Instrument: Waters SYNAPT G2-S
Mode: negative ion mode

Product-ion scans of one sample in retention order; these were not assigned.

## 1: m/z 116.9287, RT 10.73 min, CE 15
>50%: 99.924, 100.934, 101.141, 116.928.

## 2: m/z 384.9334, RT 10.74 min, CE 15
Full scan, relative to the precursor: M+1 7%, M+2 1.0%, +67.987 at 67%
>50%: 116.928. 15-50%: 117.929, 322.195. <15%: 99.925, 100.926, 102.931, 112.986, 118.925, 118.929, 223.918, 238.225, 253.253, 320.170, 321.184, 340.200, 341.210, 342.202, 366.183.

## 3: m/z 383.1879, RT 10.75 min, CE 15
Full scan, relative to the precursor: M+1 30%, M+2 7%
>50%: 383.187. 15-50%: 116.928. <15%: 84.940, 99.926, 100.927, 102.048, 112.986, 157.045, 210.041, 253.251, 262.326, 272.184, 297.244, 313.928, 321.187, 330.742, 339.200, 365.183.

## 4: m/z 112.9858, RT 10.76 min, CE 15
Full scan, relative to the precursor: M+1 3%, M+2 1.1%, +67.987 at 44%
>50%: 61.095, 99.926. 15-50%: 99.931.

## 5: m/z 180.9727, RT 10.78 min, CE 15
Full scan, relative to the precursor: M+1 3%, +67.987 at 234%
>50%: 109.939.

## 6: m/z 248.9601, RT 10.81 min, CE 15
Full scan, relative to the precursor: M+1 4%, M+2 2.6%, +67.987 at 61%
>50%: 100.879, 199.246. 15-50%: 55.931, 66.089, 66.921, 84.106, 103.904, 134.006, 145.866, 145.936, 147.897, 159.963, 180.132, 193.206, 205.162, 213.911, 222.888, 235.117.

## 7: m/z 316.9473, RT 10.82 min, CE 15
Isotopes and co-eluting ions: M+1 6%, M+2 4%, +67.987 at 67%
>50%: 79.030, 94.920, 115.947, 116.927, 116.932, 122.070, 250.924.

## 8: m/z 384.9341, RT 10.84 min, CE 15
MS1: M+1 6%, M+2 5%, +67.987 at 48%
>50%: 112.986, 116.930, 117.020, 117.928. 15-50%: 114.988, 118.012, 136.895, 158.918, 178.089, 207.089, 263.089, 347.074.

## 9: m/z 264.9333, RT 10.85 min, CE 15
>50%: 158.057, 197.002, 205.942. 15-50%: 149.909, 193.963, 203.926, 217.951, 223.082.

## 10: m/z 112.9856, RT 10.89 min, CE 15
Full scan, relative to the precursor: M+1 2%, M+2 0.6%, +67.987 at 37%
>50%: 86.910, 99.922, 104.960. 15-50%: 83.042, 100.124.

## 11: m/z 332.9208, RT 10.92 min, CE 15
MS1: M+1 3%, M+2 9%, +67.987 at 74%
>50%: 112.985, 116.927, 217.026, 265.142, 317.040. 15-50%: 138.910, 144.923, 180.959, 190.083, 198.014, 232.172, 252.787, 266.093, 313.257.

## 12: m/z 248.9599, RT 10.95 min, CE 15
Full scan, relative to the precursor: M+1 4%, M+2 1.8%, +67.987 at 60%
>50%: 50.992, 90.971, 108.060, 116.928, 188.067, 203.047. 15-50%: 51.971, 109.138, 118.885, 133.082, 200.116, 211.165, 213.216, 215.112, 236.993.

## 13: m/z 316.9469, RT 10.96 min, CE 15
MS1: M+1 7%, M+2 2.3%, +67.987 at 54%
>50%: 112.986. 15-50%: 232.035. <15%: 99.926, 109.039, 116.928, 167.033, 205.072.

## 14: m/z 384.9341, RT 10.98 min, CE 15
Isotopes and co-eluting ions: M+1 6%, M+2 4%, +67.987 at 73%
>50%: 112.984, 112.987. 15-50%: 92.904, 101.924, 142.942, 168.037, 178.969, 180.975, 236.842, 325.275.

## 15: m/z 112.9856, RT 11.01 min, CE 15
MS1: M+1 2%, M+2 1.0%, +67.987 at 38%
>50%: 55.587, 87.555, 99.926. 15-50%: 50.305, 54.371, 63.128, 69.300, 81.494, 85.643, 96.820, 98.509. <15%: 88.724, 96.825.

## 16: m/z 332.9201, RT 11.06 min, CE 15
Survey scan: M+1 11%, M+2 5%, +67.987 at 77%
>50%: 112.985. 15-50%: 138.910, 167.036, 207.063, 209.080, 219.119, 223.170, 265.051, 265.149. <15%: 265.139.

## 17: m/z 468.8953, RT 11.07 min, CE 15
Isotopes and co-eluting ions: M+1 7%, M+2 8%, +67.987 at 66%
>50%: 112.985. 15-50%: 112.990, 161.993, 181.046, 238.814, 248.959, 252.137, 295.158, 444.823. <15%: 236.842, 270.797, 318.974.

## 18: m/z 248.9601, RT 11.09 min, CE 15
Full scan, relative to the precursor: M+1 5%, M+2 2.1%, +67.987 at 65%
>50%: 108.992, 121.022, 134.173, 135.029, 220.997, 226.998, 231.769, 235.770. 15-50%: 70.936, 71.054, 94.017, 108.131, 159.893, 181.084, 203.230.

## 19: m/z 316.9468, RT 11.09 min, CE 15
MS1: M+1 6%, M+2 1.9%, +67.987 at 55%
>50%: 112.980, 124.954, 138.970. 15-50%: 138.910.

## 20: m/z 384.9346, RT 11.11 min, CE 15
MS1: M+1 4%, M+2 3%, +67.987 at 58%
>50%: 112.984, 116.927, 218.935, 313.082. 15-50%: 138.905, 299.144, 329.123, 346.412, 379.273.

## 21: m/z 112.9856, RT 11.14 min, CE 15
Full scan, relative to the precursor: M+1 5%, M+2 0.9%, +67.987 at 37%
>50%: 58.856, 59.846, 73.309, 74.331, 97.159, 100.900. 15-50%: 56.172, 59.954, 61.668, 68.185, 87.987, 90.336, 109.820.

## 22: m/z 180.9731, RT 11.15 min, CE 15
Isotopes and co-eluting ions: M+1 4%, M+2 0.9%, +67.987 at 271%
>50%: 171.789.

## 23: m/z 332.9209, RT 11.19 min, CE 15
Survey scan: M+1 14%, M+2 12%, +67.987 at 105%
>50%: 145.905, 161.035, 171.075, 189.072, 246.003, 253.216. 15-50%: 112.987.

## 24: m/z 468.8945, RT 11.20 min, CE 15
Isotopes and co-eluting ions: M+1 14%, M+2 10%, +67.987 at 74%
>50%: 112.985. 15-50%: 117.053, 123.007, 206.903, 248.962, 332.275. <15%: 95.015, 150.020, 238.073, 303.007, 313.146, 425.319.

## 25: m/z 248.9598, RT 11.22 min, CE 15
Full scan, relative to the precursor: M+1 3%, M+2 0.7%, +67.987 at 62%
>50%: 183.160, 195.878, 207.927. 15-50%: 73.980, 112.985, 116.844, 120.953, 125.968, 152.871, 159.895, 174.930, 186.214, 188.844, 195.164, 198.248, 204.003, 213.052, 215.109.

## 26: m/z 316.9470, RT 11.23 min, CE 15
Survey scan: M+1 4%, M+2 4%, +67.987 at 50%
>50%: 112.985, 242.186. 15-50%: 83.930, 197.055, 199.852, 202.027, 237.114.

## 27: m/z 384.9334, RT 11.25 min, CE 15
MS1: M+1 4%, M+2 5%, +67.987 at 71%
>50%: 112.987, 167.037, 212.075, 252.150. 15-50%: 116.928, 145.028, 162.908, 180.976, 187.009, 287.929.

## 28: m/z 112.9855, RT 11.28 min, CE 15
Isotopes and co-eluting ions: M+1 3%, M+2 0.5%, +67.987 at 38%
>50%: 50.935, 99.928, 100.119. 15-50%: 63.051, 93.966.

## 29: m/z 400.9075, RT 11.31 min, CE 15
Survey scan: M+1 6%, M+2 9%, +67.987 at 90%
>50%: 112.985. 15-50%: 139.003, 168.025, 300.995.

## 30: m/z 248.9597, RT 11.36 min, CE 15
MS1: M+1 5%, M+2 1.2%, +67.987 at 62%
>50%: 52.919, 159.060. 15-50%: 56.058, 58.962, 71.047, 84.874, 110.024, 112.987, 119.103, 136.168, 136.862, 141.067, 141.886, 148.883, 207.981, 207.999, 230.957.

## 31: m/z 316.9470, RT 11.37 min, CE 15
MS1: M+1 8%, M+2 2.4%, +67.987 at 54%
>50%: 112.987, 124.949, 214.836. 15-50%: 121.077, 276.982.

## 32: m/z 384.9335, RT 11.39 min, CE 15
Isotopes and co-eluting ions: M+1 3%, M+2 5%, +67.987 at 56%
>50%: 112.987, 167.032. 15-50%: 150.150, 190.053, 223.971, 300.168, 366.182.

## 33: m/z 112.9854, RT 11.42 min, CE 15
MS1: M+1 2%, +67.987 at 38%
>50%: 56.778, 70.158, 73.744, 94.360. 15-50%: 51.313, 53.629, 56.630, 57.507, 58.163, 60.967, 76.438, 86.448, 90.264, 90.341, 90.348, 99.923, 100.820.

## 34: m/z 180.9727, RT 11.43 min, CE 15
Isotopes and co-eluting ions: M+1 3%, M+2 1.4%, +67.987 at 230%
>50%: 61.347, 97.189.

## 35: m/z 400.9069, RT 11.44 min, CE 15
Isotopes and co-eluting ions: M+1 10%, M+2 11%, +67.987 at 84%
>50%: 112.986. 15-50%: 113.004, 128.034, 149.021, 231.929, 250.991, 255.254.

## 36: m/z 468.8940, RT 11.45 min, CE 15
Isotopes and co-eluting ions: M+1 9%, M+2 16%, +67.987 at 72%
>50%: 112.985. 15-50%: 244.036, 364.014. <15%: 128.035, 180.974, 199.022, 225.054, 230.950, 248.957, 249.038, 254.903, 267.041, 280.090, 442.278.

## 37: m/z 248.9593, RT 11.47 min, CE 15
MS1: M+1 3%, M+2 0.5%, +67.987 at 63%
>50%: 51.066, 83.087, 84.964, 115.042, 136.819, 246.064. 15-50%: 113.126, 115.961, 121.032, 135.122, 136.040, 138.105, 196.764, 201.906, 220.096, 247.155.

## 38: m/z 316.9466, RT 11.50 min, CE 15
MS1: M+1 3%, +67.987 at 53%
>50%: 112.985, 168.026, 216.968, 284.891, 303.875. 15-50%: 79.957, 94.900, 96.960, 143.976, 167.032, 205.160, 216.050, 275.092, 292.117, 299.164, 313.850.

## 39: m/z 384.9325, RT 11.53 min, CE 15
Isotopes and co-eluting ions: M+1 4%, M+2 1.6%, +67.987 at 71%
>50%: 112.985. 15-50%: 132.039, 141.935, 157.065, 191.014, 207.961, 234.108, 255.235, 357.136. <15%: 161.172, 234.282.

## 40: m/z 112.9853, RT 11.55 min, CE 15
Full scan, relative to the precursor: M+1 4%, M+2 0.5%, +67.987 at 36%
>50%: 66.581, 67.658, 79.712, 93.362, 99.926. 15-50%: 51.136, 55.451, 62.065, 63.454, 71.856, 73.357, 76.401, 80.085, 94.642, 109.309, 110.817.

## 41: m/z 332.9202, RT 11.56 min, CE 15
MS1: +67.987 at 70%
>50%: 96.962, 112.985, 128.011, 142.052, 260.096, 291.197. 15-50%: 93.033, 123.937, 196.872, 314.007.

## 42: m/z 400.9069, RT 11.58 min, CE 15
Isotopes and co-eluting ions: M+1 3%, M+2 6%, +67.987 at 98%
>50%: 112.987. 15-50%: 183.099, 209.082, 266.150, 269.183, 347.244.

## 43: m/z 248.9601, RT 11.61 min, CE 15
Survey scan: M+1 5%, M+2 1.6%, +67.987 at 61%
>50%: 97.898, 113.150, 116.968, 124.862, 129.151, 137.842, 149.006, 178.132, 192.982, 219.864, 221.854. 15-50%: 61.935, 135.043, 159.198, 183.049, 189.047, 211.075, 244.021.

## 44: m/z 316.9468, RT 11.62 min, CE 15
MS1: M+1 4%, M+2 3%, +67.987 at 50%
>50%: 112.985. 15-50%: 113.989, 133.040, 211.002, 261.103.

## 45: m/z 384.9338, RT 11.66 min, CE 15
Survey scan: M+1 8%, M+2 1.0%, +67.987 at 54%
>50%: 98.026, 112.985. 15-50%: 113.857, 236.901, 274.782, 314.780, 333.160.

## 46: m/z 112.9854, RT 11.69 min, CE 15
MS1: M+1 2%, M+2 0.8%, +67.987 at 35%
>50%: 62.813, 65.570, 67.676, 82.409, 91.205. 15-50%: 51.758, 64.380, 71.026, 99.926, 101.494.

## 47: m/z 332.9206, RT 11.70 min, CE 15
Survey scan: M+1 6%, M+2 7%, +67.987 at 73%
>50%: 112.985, 245.037. 15-50%: 121.944, 130.049, 132.898, 265.052, 267.149, 305.200.

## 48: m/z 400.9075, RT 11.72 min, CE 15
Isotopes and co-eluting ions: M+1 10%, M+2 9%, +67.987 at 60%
>50%: 112.984. 15-50%: 129.975, 139.004, 158.035, 196.859, 251.123, 272.114, 333.129, 365.011.

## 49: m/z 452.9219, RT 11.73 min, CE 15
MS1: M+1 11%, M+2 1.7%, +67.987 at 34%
>50%: 140.839, 167.033. 15-50%: 112.985, 172.981, 233.152, 240.969, 305.808, 334.819, 409.236.

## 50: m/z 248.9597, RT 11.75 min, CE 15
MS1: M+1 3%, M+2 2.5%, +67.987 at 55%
>50%: 85.061, 93.018, 99.926, 104.880, 154.980, 166.014, 168.924, 175.990, 181.053. 15-50%: 112.983, 121.030, 137.027, 155.930, 185.034, 218.040.

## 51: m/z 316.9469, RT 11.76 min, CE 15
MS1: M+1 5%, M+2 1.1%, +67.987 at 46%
>50%: 112.987, 116.928, 221.000, 251.091, 299.044.

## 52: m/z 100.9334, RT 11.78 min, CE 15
>50%: 67.363.

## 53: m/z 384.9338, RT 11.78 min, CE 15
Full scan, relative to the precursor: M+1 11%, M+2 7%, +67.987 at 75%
>50%: 92.061, 112.985, 324.218. 15-50%: 167.035, 183.046, 270.057, 321.207.

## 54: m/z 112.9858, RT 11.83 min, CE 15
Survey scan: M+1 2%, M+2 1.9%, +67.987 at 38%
>50%: 57.907, 68.050, 88.975. 15-50%: 72.050, 100.894.

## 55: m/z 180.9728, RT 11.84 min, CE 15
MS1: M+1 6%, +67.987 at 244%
>50%: 67.104, 109.017, 134.910, 140.995.

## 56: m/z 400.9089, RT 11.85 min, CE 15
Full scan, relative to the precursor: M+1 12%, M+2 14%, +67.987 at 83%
>50%: 100.934, 112.987. 15-50%: 112.984, 113.015, 116.927, 265.146, 290.207, 314.985, 327.280.

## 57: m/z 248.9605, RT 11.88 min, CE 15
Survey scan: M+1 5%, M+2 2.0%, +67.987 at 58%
>50%: 66.040, 86.103, 93.030, 93.043, 102.060, 126.005, 128.953, 132.117, 135.934, 179.069, 192.079, 206.059, 207.953, 209.063, 221.749. 15-50%: 66.014, 134.163, 165.031.

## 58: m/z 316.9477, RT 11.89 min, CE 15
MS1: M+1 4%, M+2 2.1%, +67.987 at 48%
>50%: 80.965, 112.985, 116.929, 230.129, 285.101, 303.220.

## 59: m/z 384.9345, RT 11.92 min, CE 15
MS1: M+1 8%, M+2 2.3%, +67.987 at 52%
>50%: 349.085, 355.124. 15-50%: 112.985, 138.891, 248.964, 340.195.

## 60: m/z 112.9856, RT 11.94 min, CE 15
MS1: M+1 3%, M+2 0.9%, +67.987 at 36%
>50%: 71.961, 104.022. 15-50%: 62.045, 84.012, 85.090, 108.968.

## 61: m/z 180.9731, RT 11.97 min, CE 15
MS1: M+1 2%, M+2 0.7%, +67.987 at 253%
>50%: 160.010. 15-50%: 68.692, 112.272, 117.013, 131.299, 175.037.

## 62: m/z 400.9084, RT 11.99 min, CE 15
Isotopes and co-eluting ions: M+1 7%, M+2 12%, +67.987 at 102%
>50%: 112.984. 15-50%: 128.958, 158.119, 188.130, 218.949, 303.727.

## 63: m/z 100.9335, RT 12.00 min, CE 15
>50%: 83.932, 100.935. 15-50%: 100.931.

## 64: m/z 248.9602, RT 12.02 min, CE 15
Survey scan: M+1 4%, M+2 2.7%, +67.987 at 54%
>50%: 112.986, 147.171, 160.105, 167.034, 188.820, 196.850, 215.795, 222.051, 231.919. 15-50%: 84.939, 89.001, 153.034, 158.179, 179.816, 193.079, 201.925, 210.059.

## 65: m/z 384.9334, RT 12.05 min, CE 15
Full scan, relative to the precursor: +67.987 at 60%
>50%: 108.992, 112.986, 321.176. 15-50%: 229.987, 254.957, 273.789, 316.255.

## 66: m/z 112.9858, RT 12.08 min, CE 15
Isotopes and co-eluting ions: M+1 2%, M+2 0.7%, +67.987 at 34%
>50%: 73.798, 89.516, 93.199. 15-50%: 51.937, 68.455, 68.690, 86.128, 88.199, 91.536, 95.591, 103.961, 107.694, 107.711.

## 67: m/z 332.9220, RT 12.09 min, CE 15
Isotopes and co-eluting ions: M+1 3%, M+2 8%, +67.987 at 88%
>50%: 112.987, 165.090. 15-50%: 97.042, 113.989, 128.959, 157.125, 164.998, 247.992.

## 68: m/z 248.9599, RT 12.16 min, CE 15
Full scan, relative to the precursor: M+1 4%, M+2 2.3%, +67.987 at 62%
>50%: 168.994, 202.901, 220.173, 220.847. 15-50%: 55.078, 58.888, 62.884, 148.949, 152.840, 161.902, 169.971, 170.093, 177.939, 190.012, 206.037, 224.060, 234.154, 235.166.

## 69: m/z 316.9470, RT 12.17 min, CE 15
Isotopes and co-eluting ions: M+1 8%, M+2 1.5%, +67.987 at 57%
>50%: 112.987, 208.076. 15-50%: 207.104, 224.104, 247.040.

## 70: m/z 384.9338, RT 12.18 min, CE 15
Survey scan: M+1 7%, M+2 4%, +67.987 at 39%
>50%: 112.985. 15-50%: 98.954, 116.034, 118.925, 165.069, 177.016, 181.974, 199.036, 271.080, 285.097, 300.081.

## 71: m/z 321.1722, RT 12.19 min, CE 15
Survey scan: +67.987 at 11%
>50%: 80.964, 104.954, 164.215, 173.050, 183.008, 207.177, 220.050, 222.058, 225.055, 236.089. 15-50%: 99.044, 219.955, 265.143, 283.022, 307.843, 321.172.

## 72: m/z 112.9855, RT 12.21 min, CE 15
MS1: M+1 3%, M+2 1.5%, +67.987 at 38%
>50%: 67.108, 68.755, 84.716, 103.497, 106.056. 15-50%: 64.771, 68.583, 85.626, 89.706, 99.165, 102.291, 106.879.

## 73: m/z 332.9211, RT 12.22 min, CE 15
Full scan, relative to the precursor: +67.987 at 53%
>50%: 112.987, 225.078, 256.048, 291.088, 303.022.

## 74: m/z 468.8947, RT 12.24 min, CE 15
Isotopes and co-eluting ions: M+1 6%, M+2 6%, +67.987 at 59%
>50%: 112.985. 15-50%: 137.075, 372.129, 441.168. <15%: 83.026, 138.909, 167.055, 261.194, 297.959, 358.123, 372.032, 435.853.
